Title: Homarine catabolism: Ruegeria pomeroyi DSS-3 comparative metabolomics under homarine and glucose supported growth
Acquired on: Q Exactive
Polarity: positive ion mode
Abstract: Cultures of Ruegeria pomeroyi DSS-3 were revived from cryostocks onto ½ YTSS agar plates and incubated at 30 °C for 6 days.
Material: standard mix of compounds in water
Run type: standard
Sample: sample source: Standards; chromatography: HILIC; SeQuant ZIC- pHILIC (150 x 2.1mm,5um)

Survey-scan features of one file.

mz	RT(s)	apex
136.0870	393	3.9e5
154.0975	393	3.6e5
111.0919	393	3.6e5
164.0931	393	2.3e5
125.0710	393	2.2e5
99.0669	393	2.2e5
125.0824	393	2.1e5
113.0712	393	2.0e5
126.1027	393	1.9e5
149.0821	393	1.8e5
127.0867	393	1.8e5
240.1090	395	7.0e5
118.0654	395	4.1e5
159.0277	396	2.5e6
452.1388	396	3.8e5
175.0017	396	3.5e5
200.0543	396	2.5e5
295.0661	396	4.5e5
88.0762	396	1.8e5
268.1403	398	1.0e6
132.1020	411	1.1e7
86.0970	411	2.2e6
425.2128	411	2.3e5
295.1217	414	3.8e5
277.1111	416	3.3e5
98.0717	418	5.5e5
112.0872	418	3.2e5
122.0715	418	1.9e5
294.1181	420	3.1e6
276.1077	420	2.8e6
609.2114	420	3.3e5
186.0761	420	2.1e5
316.1002	421	3.5e6
332.0741	421	3.5e5
397.1816	421	2.5e5
124.0394	421	3.9e5
62.0608	424	2.1e5
98.0717	430	3.2e6
138.0550	430	3.1e6
97.0765	430	2.9e6
112.0872	430	2.7e6
110.0716	430	1.4e6
126.0663	430	1.3e6
124.0871	430	1.3e6
137.0823	430	1.2e6
122.0715	430	1.2e6
140.0818	430	1.0e6
150.0775	430	9.8e5
136.0870	430	9.0e5
151.0978	430	8.8e5
154.0975	430	7.4e5
111.0920	430	6.4e5
95.0609	430	5.5e5
150.1026	430	4.0e5
86.0606	430	4.0e5
268.1040	430	3.9e5
125.0711	430	3.6e5
125.0823	430	3.6e5
109.0764	430	3.3e5
126.1028	430	3.2e5
152.0819	430	2.8e5
113.0712	430	2.6e5
99.0557	430	2.5e5
206.1032	430	2.4e5
127.0867	430	2.2e5
115.0869	430	2.2e5
156.0768	430	2.2e5
139.0867	430	2.1e5
108.0560	430	2.1e5
128.0819	430	2.1e5
176.0929	430	2.0e5
114.0665	430	1.9e5
111.0556	430	1.9e5
123.0555	430	1.9e5
101.0713	431	2.4e6
73.0767	431	2.2e6
87.0922	431	5.5e5
85.0766	431	3.2e5
89.0715	431	3.1e5
102.0666	431	2.8e5
117.0661	431	2.0e5
103.0870	431	1.9e5
118.0654	433	3.5e5
76.0763	436	2.8e7
77.0797	436	9.6e5
151.1441	436	6.3e5
234.0770	436	5.7e5
170.1036	441	2.5e5
113.0478	444	1.1e6
134.0326	444	6.0e5
244.1114	444	2.9e5
112.0508	445	1.0e8
223.0937	445	1.7e7
95.0245	445	6.2e5
94.0405	445	4.1e5
224.0908	447	3.7e5
98.0717	449	6.1e6
101.0713	449	5.4e6
73.0767	449	4.8e6
112.0871	449	3.4e6
